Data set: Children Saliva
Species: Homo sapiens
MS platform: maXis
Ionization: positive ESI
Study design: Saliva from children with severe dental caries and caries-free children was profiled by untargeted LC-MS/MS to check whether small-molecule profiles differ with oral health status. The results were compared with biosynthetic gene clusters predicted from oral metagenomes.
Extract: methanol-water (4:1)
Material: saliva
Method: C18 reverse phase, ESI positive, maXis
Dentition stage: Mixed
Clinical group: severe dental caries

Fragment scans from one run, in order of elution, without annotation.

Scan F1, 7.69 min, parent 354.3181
354.3183 999
336.3049 70
333.3099 140
332.2988 146
331.3681 75
331.3035 770
314.2934 133
313.2920 438
306.1095 70
303.2690 71
295.2846 71
264.2644 69
205.0152 75
169.0824 84
148.0859 74
113.9585 69
113.0791 122
99.0635 96

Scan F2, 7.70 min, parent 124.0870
124.0866 999
115.9666 140

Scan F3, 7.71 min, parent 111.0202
90.9465 280
87.0029 999

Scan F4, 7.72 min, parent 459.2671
459.2658 999
403.2007 876
378.1950 91
347.1407 221
295.2884 88
291.0795 479
284.2978 96
284.1803 83
280.0896 96
257.2122 98
226.0873 86
213.0629 84
205.1908 80
184.0677 91
179.0218 82
178.0851 106
170.0051 107
153.1441 89

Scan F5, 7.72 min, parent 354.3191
354.3142 178
352.3600 33
332.3066 97
331.3064 104
314.2976 28
313.2875 71
312.1333 32
265.1794 68
249.1847 999
177.0921 182
176.1538 25
176.1194 148
175.1109 62
161.0982 343
159.0821 34
131.9759 28
101.0404 37
99.0650 34

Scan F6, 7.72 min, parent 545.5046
545.5042 999
543.4829 132
543.4053 37
536.4492 40
529.3979 112
484.3697 38
473.4243 53
472.4161 71
406.3600 46
347.1830 37
345.2062 36
263.2366 35
232.1674 36
225.0837 42
167.1781 58
157.0929 51
123.1179 120
105.0002 74

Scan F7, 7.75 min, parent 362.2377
274.1501 297
273.1447 999
268.2709 98
245.1094 37
244.1035 53
243.0976 306
203.0678 82
186.0609 43
185.0569 625
120.9953 22

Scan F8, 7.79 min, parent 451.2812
451.2829 999
449.3116 126
433.3448 64
433.2999 66
411.2097 88
390.2072 82
386.2168 144
368.2105 82
320.1586 70
310.1864 71
279.2723 70
247.1011 63
231.0972 92
187.0264 72
186.9441 118
145.9810 78
119.9776 100
102.9832 67

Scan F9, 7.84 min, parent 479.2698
479.2683 999
477.3889 245
477.3310 194
476.4169 114
476.2999 120
456.2278 114
397.2430 128
375.2867 118
363.2468 113
305.2436 151
295.9758 135
285.2557 113
271.0028 108
229.1716 116
184.0700 114
177.0900 128
149.1303 127
137.0963 142

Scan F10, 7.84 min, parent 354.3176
354.3199 999
352.6566 177
352.2429 170
331.3018 848
313.2845 232
311.0667 245
279.2281 201
249.1827 483
197.1733 205
183.0606 219
176.1203 166
161.0945 181
155.1403 203
135.1165 230
129.0927 210
109.0986 162
100.0641 195
97.0642 236

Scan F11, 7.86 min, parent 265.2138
265.2165 999
249.1884 183
247.2456 41
177.0918 198
157.0946 53
149.0589 239

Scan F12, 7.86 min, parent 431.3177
429.3545 381
429.3131 473
406.7678 377
389.2793 448
321.1551 373
308.2046 543
307.1913 626
289.1848 398
257.0125 535
251.1116 373
237.9782 415
209.1003 539
191.9765 398
188.1336 373
185.1927 402
126.1380 655
125.1364 556
121.0036 999

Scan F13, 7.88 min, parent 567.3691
567.3693 999
565.3593 43
525.3098 53
445.3138 69
366.2320 39
329.1759 126
328.1601 145
327.1586 527
322.2681 38
313.1830 51
310.3119 40
298.9363 42
279.1863 70
278.1821 145
277.1759 616
257.2134 52
206.0014 45
97.0669 39

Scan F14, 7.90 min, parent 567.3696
567.3702 999
409.1567 26
345.0206 22
329.1747 126
328.1651 85
327.1609 351
313.1805 51
310.3116 31
289.1619 23
279.1935 33
278.1811 135
277.1775 622
261.0556 24
249.0477 26
169.2007 31
154.9378 23
107.0843 21
85.1048 23

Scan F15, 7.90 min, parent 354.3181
354.3161 999
332.3067 454
331.3015 996
314.3197 125
313.2904 374
270.3189 117
253.2856 135
192.1143 128
167.1834 161
140.0103 136
133.9720 133
129.0755 214
123.0760 117
113.0793 207
111.0760 161
111.0584 123
99.0625 161
97.0445 142

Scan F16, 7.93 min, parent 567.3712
567.3717 900
565.3423 106
564.4081 58
497.3448 57
414.3232 59
343.0741 66
329.1737 180
328.1650 138
327.1589 310
326.1570 80
278.1803 133
277.1796 999
267.8953 57
255.1135 73
239.1119 59
229.1257 62
219.0718 65
181.2113 56

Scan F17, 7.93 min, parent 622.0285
622.0276 999
620.4385 67
594.9057 41
540.0081 81
533.5275 46
513.7810 52
477.9890 100
455.9879 46
373.9694 93
320.1231 48
272.9399 42
267.9456 43
266.9328 42
248.9120 51
239.1234 43
229.9258 87
228.9037 49
221.0761 50

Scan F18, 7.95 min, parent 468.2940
468.2900 999
453.3545 85
329.1860 103
271.0601 84
270.9102 88
265.2787 82
235.9715 94
221.1109 83
213.1713 90
207.1396 108
204.0487 180
194.0483 90
187.0205 169
155.1873 100
154.0904 103
151.0213 118
131.0695 83
97.0993 98

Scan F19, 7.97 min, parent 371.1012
371.0956 513
369.4222 402
357.0633 525
356.0712 422
355.1255 169
355.0708 999
303.0222 180
287.0135 238
286.0158 303
285.0090 608
283.0308 206
282.2272 182
268.9745 210
266.9946 518
250.9618 200
203.1798 157
163.1397 139
116.0789 290

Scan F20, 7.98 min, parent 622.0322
622.0318 999
619.1009 100
578.2479 52
545.3843 52
473.2357 60
420.1866 47
394.9746 48
393.9671 90
379.2512 48
363.1695 44
328.3596 58
315.0428 71
292.9313 46
207.0256 53
179.9934 53
178.0475 69
175.0375 51
137.0624 49

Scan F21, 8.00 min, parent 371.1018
369.4321 131
356.0733 123
355.0706 999
354.3117 184
331.2991 91
313.2505 94
299.0635 164
285.0062 273
268.9511 97
267.9992 207
267.0007 149
265.0243 163
257.2402 91
231.2079 91
197.0722 94
195.0729 126
104.0734 128
99.1010 129

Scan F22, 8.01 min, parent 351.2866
351.2831 999
349.2593 414
339.9836 133
333.3028 180
295.2866 159
291.2664 232
250.0269 275
243.9829 252
239.1702 197
221.0827 269
209.0776 182
207.1352 220
205.0384 194
184.0669 243
167.0304 168
165.1614 209
147.0816 252
121.1040 209

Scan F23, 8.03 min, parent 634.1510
634.1472 999
631.3519 144
613.8325 146
588.0595 146
523.2563 155
415.0195 129
402.9055 151
383.2877 148
375.1522 172
357.0667 151
356.3026 127
356.0836 151
339.2973 122
272.0872 135
144.0768 150
139.1142 172
122.0705 151
118.0862 214

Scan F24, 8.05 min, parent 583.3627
583.3616 999
581.4639 43
581.4059 211
581.3374 88
581.2889 55
545.3909 38
485.2832 41
416.3967 32
399.1715 30
399.1107 36
379.2074 32
350.0403 28
300.9741 28
203.0447 38
184.1731 28
176.0631 36
139.1072 28
113.0716 33

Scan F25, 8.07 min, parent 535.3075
535.3068 999
533.3856 75
533.3486 48
517.3423 25
516.3251 24
515.3293 50
492.3208 24
475.2981 30
363.1678 22
314.1662 33
313.1766 30
312.1713 316
295.0941 31
246.1245 184
231.0989 59
218.1339 25
203.0724 56
189.0500 25

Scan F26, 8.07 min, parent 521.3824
521.3791 999
519.4855 46
519.3914 55
519.3440 92
519.3065 44
518.3866 43
508.4075 53
482.1501 55
477.1449 49
440.8301 46
422.4408 44
383.2425 46
351.2116 54
281.1166 124
266.1799 43
265.1773 63
229.0584 44
97.1017 54

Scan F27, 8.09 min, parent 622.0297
622.0278 999
619.5430 210
619.4556 46
619.4084 21
558.0155 19
540.0092 56
477.9908 22
413.9797 26
393.9753 24
353.9499 20
351.9600 20
331.9527 20
309.9556 24
291.9352 20
290.0089 18
269.9507 22
269.9369 20
243.9415 20

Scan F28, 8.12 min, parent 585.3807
585.3795 999
583.3613 184
551.4686 11
551.4250 11
532.0775 10
417.2071 10
401.1952 36
390.8582 12
315.3038 9
307.2157 9
293.2084 10
285.2901 9
279.1906 9
223.1279 10
163.1169 10
160.9817 11
123.0829 17
113.0687 12

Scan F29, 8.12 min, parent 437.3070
437.3022 999
435.3969 136
435.3055 163
417.3584 118
414.7037 130
379.2909 219
367.2228 164
332.2977 180
312.1675 215
268.9782 142
251.1957 152
209.1185 140
191.1169 136
189.1651 134
175.1268 122
165.0038 243
125.1357 186
123.0787 183

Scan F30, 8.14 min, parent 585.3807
585.3809 999
583.4400 66
583.3629 804
582.3425 34
474.4188 33
401.1953 86
340.2129 46
329.2015 38
290.0983 35
277.1775 56
254.1413 35
243.1577 40
235.0054 33
188.0006 34
125.0948 36
115.0725 35
113.1305 42
113.0651 50

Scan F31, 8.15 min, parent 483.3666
483.3606 999
481.3732 216
481.3319 118
465.3713 95
445.3188 110
427.2543 103
397.2931 119
332.1698 79
281.9413 92
245.2282 81
240.2398 86
211.0917 78
210.0407 80
195.1664 98
171.1162 152
167.0752 85
125.0827 124
111.1143 105

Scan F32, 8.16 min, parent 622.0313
622.0275 999
620.4590 93
619.4508 109
619.2911 48
606.3736 50
603.3558 66
583.3605 50
558.0202 68
478.0083 47
393.9687 49
289.9422 75
250.9356 53
211.1736 58
191.1812 48
180.9946 51
167.1060 60
151.0995 55
137.1340 46

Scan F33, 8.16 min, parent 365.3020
365.3069 999
363.3503 90
363.3170 82
363.2714 129
347.3631 69
345.3151 70
329.3076 82
319.2881 88
295.2624 72
267.1203 69
252.2341 112
251.1368 100
247.0588 85
165.1694 96
153.1252 99
152.0769 83
107.0894 73
85.0651 67

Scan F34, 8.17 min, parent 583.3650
583.3641 999
581.4436 61
564.5000 60
562.3658 73
523.7977 73
519.4187 63
481.7091 69
443.3049 67
401.3331 71
329.1763 63
307.1809 60
273.1100 77
223.0278 60
219.0459 60
179.0961 71
113.0711 79
110.0721 94
98.1054 90

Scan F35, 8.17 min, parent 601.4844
601.4820 999
599.4483 125
599.3817 116
483.2798 53
435.2953 52
361.1482 80
308.1317 72
250.0797 52
229.0020 125
214.9787 54
213.0011 55
211.9949 68
207.1065 57
197.0114 57
194.9996 74
179.9987 95
179.0025 114
165.9819 81

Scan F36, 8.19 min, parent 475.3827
475.3835 102
473.3962 76
473.3148 728
457.3683 110
435.3190 56
418.2582 241
417.2552 521
363.1946 47
362.1933 191
361.1906 999
306.1374 88
305.1287 465
250.0682 118
249.0671 554
174.0345 41
111.1146 40
110.0636 40
97.1018 47

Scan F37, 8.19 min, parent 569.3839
569.3867 999
407.3429 77
401.2288 76
330.1772 66
329.1846 145
327.1626 67
313.1803 185
305.1303 63
280.1940 109
279.1920 191
257.2140 85
256.0945 105
223.1302 72
182.0910 70
167.0127 71
128.0056 84
120.9966 65
111.0488 75

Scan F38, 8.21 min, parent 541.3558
541.3492 999
539.3541 174
502.3288 149
501.7909 196
498.3123 322
497.3108 789
496.3037 247
473.3319 180
418.2596 178
361.1948 415
356.2460 164
353.2619 154
305.1360 149
272.2475 151
249.0647 180
148.0833 163
139.0721 154
109.1029 144

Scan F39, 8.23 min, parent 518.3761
518.3685 410
516.3339 76
515.3301 203
499.2317 93
475.3185 55
474.3195 283
473.3183 999
443.1715 50
428.1541 49
418.2546 103
417.2546 458
362.1963 258
361.1884 720
306.1346 98
305.1289 266
299.0674 57
281.0497 56
249.0683 240

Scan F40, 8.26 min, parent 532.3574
529.3484 246
516.4199 178
513.3450 210
497.4093 276
495.3088 183
473.3198 999
418.2532 384
417.2494 397
367.2558 180
361.1904 889
341.1459 180
317.1328 185
306.1303 210
305.1279 218
213.0022 260
207.2072 692
175.0398 210
123.1217 194

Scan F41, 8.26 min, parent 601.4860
601.4839 999
599.3867 140
489.2612 91
489.0477 107
297.2421 81
281.1079 91
267.0837 96
263.0966 85
250.0808 124
229.0033 126
213.0041 141
210.9858 155
198.0125 109
197.0173 110
194.9946 497
180.0124 114
178.9975 545
177.0517 87

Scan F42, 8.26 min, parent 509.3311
507.4493 519
507.3969 999
507.3550 553
495.3811 599
495.3557 684
491.0503 710
489.0546 446
475.3452 506
463.4017 412
421.0086 604
402.9810 736
401.9918 493
379.2150 604
233.0795 693
222.1657 451
195.1409 697
167.1475 425
117.0652 408

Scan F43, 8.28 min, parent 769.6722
769.6719 999
433.1800 29
432.1839 164
431.1807 387
415.1445 36
267.0865 52
229.0008 43
214.9827 27
213.0025 56
197.0099 45
196.9759 27
195.9975 51
194.9943 32
180.9791 43
179.9990 52
179.0000 301
165.9842 43
164.9846 118

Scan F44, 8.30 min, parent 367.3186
367.3174 999
365.3443 28
365.2852 38
362.1790 23
361.8315 24
263.1266 25
261.2603 19
247.2472 24
243.0868 45
221.1168 18
201.1419 24
179.1087 46
169.1216 32
165.1622 24
139.1505 35
125.1330 39
111.1136 37
93.0687 27

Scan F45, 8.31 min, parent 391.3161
391.3146 999
389.3406 133
375.3633 138
360.2039 120
359.1997 122
332.3057 187
304.2805 118
284.1517 112
217.1558 136
207.1214 128
207.0931 347
177.0870 306
153.0036 155
149.1309 123
149.0239 117
127.1497 135
115.0514 128
79.0216 168

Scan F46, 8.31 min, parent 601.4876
601.4877 999
599.4216 68
598.9072 65
598.3979 64
515.2955 57
509.3484 55
457.2123 57
456.2401 58
431.1825 169
415.1452 55
359.1407 66
278.1903 57
267.0855 132
249.0812 79
195.0003 162
180.9977 59
179.0027 167
164.9831 156

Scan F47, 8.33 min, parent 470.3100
470.3087 999
468.4037 803
450.3052 64
424.3663 37
423.3485 77
414.2780 41
391.3831 25
324.1648 35
256.1564 29
243.2125 31
195.1381 43
187.0300 31
177.1605 34
167.0177 56
153.1664 25
151.0223 40
139.0200 25
105.0722 25

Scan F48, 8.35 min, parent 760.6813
760.6786 75
425.3561 51
424.3481 308
423.3463 999
339.3460 199
338.3419 621
322.3142 21
321.3126 57
303.3036 34
256.1628 106
255.1579 511
237.1495 41
196.1399 57
195.1365 609
193.1564 38
184.0724 35

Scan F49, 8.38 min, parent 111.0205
99.5131 999

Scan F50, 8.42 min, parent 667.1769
431.0871 159
430.0897 345
429.0889 999
361.0221 81
360.0258 98
359.0275 333
356.0688 95
355.0681 241
343.0139 64
342.0184 69
341.0172 202
299.0564 75
285.0067 75
281.0522 110
267.0019 135
239.0969 104
225.0416 107
221.0843 103

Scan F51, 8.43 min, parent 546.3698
528.3435 104
509.4254 161
509.3210 104
488.3547 113
487.3313 999
433.2338 106
432.2734 268
431.2741 234
375.2073 652
319.1466 293
307.1929 368
264.0869 168
263.0827 319
213.0723 113
136.1191 102
121.1035 102
120.9969 274
102.9835 110

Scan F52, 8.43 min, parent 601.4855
601.4871 999
599.4510 45
283.0840 46
281.1171 66
249.0816 54
247.0117 97
229.0034 75
214.9839 79
213.0075 92
211.9880 44
207.0990 52
197.0350 52
197.0121 149
194.9969 101
180.9788 51
179.0049 115
165.9850 49
164.9881 108

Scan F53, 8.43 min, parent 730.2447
730.2472 999
728.5797 352
727.5396 178
651.1298 129
645.4560 114
579.5333 164
445.1209 148
422.2620 108
416.3711 108
371.0967 162
309.1840 114
301.0511 116
272.1546 132
265.0145 211
255.1567 121
220.0945 111
214.1768 108
169.0989 111

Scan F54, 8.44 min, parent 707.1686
707.1687 999
449.1238 27
447.1237 49
446.1245 36
445.1221 25
431.0874 41
373.1016 65
372.1040 48
371.1026 61
357.0681 35
356.0717 35
301.0592 26
299.0833 26
298.0852 24
297.0827 26
283.0433 21
224.0716 29
223.0638 33

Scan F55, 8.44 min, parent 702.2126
446.1207 266
445.1205 491
430.0909 196
429.0901 395
373.0963 162
372.1005 387
371.1003 999
359.0253 180
357.0700 121
356.0697 125
355.0695 621
341.0151 246
299.0661 129
297.0843 148
281.0493 292
266.9978 229
224.0638 133
223.0645 379

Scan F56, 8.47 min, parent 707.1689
707.1682 999
705.4834 142
480.3795 75
448.1173 82
447.1085 80
373.1099 171
357.0657 94
343.0268 87
338.3384 82
337.1549 100
299.0721 75
282.2720 77
279.2984 81
259.2135 79
256.9172 99
250.1393 87
237.1118 77
153.1280 102

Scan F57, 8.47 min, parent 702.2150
699.6004 397
681.4967 292
445.1162 307
429.0828 290
372.1016 295
371.1006 999
359.0269 391
356.0655 417
355.0694 316
341.0232 440
285.0230 313
270.9933 292
254.9889 400
239.0925 342
225.0500 417
223.0640 507
194.9957 342
178.0989 295

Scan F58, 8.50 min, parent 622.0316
622.0307 999
619.4426 73
558.0272 59
540.0097 103
413.9669 50
393.9705 150
331.9530 57
311.9488 77
288.9261 72
287.9456 80
283.2587 58
274.9308 62
252.9868 49
248.9152 72
242.9929 45
235.2377 54
183.9813 46
169.1894 45

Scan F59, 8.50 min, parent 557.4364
557.4351 879
555.4413 388
555.3740 308
526.4066 281
525.4183 790
449.3530 519
293.2896 246
292.2048 592
283.1583 311
265.0157 265
239.1221 303
239.0823 257
233.2210 287
197.0072 327
177.0878 431
163.0734 999
124.0826 265
109.1001 249

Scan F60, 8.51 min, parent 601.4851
601.4863 999
297.0988 37
283.0865 46
281.1044 83
267.0906 44
263.0919 54
229.0037 106
219.0294 39
216.9831 47
213.0078 139
210.9922 76
197.0116 42
194.9983 215
180.9993 35
180.9771 50
180.0009 77
179.0018 360
164.9889 57

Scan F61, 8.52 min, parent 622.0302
622.0262 999
619.4445 82
602.2854 49
579.3491 46
558.0148 57
540.0010 117
477.9889 61
455.9809 51
415.9657 54
408.2723 50
393.9790 46
323.1830 62
287.9492 50
274.9353 85
254.9144 81
226.9760 46
161.1174 43
115.1093 42

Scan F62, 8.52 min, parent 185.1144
185.1138 999
168.0810 148
149.1297 104
145.0765 154
143.9577 159
131.0846 209
127.9966 38
116.9739 148
99.9664 33

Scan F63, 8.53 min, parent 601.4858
601.4852 999
599.4583 25
435.2864 24
417.2650 34
283.1131 27
283.0825 24
281.1057 43
267.0904 51
230.0012 32
229.0039 117
213.0053 75
210.9900 37
197.0091 87
194.9975 91
180.9782 58
179.0004 195
165.9883 31
164.9843 136

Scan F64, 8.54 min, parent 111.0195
108.0152 999
85.9326 545

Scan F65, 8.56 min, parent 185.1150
185.1151 999
181.9741 60
161.9674 132
155.9562 71
145.9523 77
143.9542 28
136.0891 107
117.9809 84
116.9743 97
116.9486 99

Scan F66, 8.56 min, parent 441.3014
441.2996 999
439.4191 186
439.3395 261
422.4466 159
400.2531 164
385.3757 130
253.9750 177
233.1861 143
217.1026 213
209.1964 204
199.9638 481
197.1560 141
189.0212 145
149.1221 147
136.0508 163
104.9995 148
99.0808 120
97.0621 143

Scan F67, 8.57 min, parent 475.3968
475.3900 999
433.3024 179
410.3065 211
389.2101 315
389.1760 162
267.0881 168
239.1468 207
223.1153 175
193.1211 207
191.1746 160
178.9986 179
171.0128 328
164.1006 196
157.0152 175
149.1281 175
125.0583 179
121.0110 203
116.0526 158

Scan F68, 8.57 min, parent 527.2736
527.2743 422
525.4150 310
525.3533 191
510.3646 186
509.4153 290
479.3531 999
418.2592 198
417.3748 184
341.3045 357
313.1763 314
291.2643 191
289.2802 191
222.1883 202
199.1970 204
147.0284 184
143.1219 189
137.1284 222
125.1273 173

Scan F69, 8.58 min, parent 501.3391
501.3347 999
499.4239 60
499.3543 48
485.3870 54
477.3854 53
476.4014 65
475.4041 106
389.2306 103
345.2112 56
317.1719 81
291.2075 83
263.2018 45
261.1302 46
245.1565 63
228.9020 45
220.9952 48
123.0115 113
83.0842 84

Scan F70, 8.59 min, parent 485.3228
485.3246 999
483.4323 90
483.3433 339
466.4487 87
452.8356 106
451.8224 84
450.4665 110
443.3343 118
253.1892 96
243.2013 98
243.0728 95
225.1145 90
191.1840 128
185.1551 87
173.0711 92
125.0897 147
111.1190 104
101.0677 90

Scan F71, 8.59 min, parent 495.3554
475.3888 177
453.3407 153
437.3157 127
426.8007 140
327.2600 119
327.1645 189
318.7979 120
309.1555 705
257.0588 125
242.2830 143
239.1222 188
237.1801 143
237.1306 999
232.0793 160
194.0811 171
186.1066 133
181.0698 128
97.0997 142

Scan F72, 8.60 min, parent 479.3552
479.3535 999
477.5092 45
477.3890 88
477.3487 58
476.3990 154
439.3426 52
438.3592 57
370.2055 39
345.3013 40
293.1596 178
241.2147 42
239.1546 83
222.1375 57
221.1388 126
165.0556 43
155.1825 42
122.0176 41
99.1196 40

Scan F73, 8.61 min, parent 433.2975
433.2999 999
431.3215 180
431.1859 150
415.1636 106
379.2929 110
375.3739 117
281.1034 150
249.0771 169
231.2081 117
229.0007 255
197.0102 257
196.9756 105
180.9816 127
179.9987 111
179.0018 173
173.1603 106
164.9908 120
117.9596 109

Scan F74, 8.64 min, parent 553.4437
551.6279 946
551.5068 175
551.3804 195
550.6678 202
550.6227 999
536.4354 282
535.4346 582
424.3497 165
372.1067 165
371.1046 296
353.2652 154
351.1898 175
297.0801 188
257.2137 270
223.0643 174
167.1343 158
153.1611 166
110.1021 165
